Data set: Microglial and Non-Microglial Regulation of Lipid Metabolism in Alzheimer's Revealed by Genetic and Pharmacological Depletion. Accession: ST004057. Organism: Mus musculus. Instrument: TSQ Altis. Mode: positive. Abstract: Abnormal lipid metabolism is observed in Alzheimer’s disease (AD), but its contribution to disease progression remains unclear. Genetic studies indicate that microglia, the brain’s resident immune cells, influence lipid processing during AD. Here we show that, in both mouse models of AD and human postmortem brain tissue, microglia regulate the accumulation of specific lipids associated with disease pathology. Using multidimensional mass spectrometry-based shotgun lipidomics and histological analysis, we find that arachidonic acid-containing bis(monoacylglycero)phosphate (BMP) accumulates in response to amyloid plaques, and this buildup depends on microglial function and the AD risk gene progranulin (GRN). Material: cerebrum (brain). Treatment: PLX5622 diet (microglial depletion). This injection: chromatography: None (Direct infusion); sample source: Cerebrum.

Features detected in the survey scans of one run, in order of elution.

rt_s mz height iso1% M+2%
409 650.2 2.0e5 - -
410 938.2 3.1e5 84 -
410 678.0 2.5e5 - -
410 671.0 1.6e5 - -
410 981.9 2.9e5 - -
410 955.6 2.6e5 - -
410 961.4 2.5e5 - -
410 859.1 2.5e5 - -
411 980.0 2.7e5 - -
411 973.8 2.6e5 - -
411 933.1 2.5e5 - -
411 666.8 2.4e5 - -
411 617.1 2.2e5 - -
411 965.2 2.2e5 - -
411 891.1 2.1e5 - -
412 873.3 2.4e5 - -
413 929.8 3.2e5 - -
413 603.9 3.1e5 - -
413 977.2 2.6e5 - -
413 990.2 2.6e5 - -
413 928.0 2.5e5 - -
413 882.0 2.4e5 - -
413 641.7 2.4e5 - -
413 658.0 2.1e5 - -
414 998.3 3.1e5 - -
414 981.5 2.8e5 - -
414 905.2 2.3e5 - -
414 943.3 2.8e5 - -
414 993.3 2.4e5 - -
414 968.2 2.3e5 - -
415 613.6 3.0e5 - -
415 610.7 1.9e5 - -
416 866.3 3.0e5 - -
416 874.9 2.8e5 - -
416 945.9 2.8e5 - -
416 628.8 1.8e5 - -
417 907.2 2.7e5 - -
417 652.6 2.5e5 - -
418 921.6 2.8e5 - -
418 927.1 2.5e5 - -
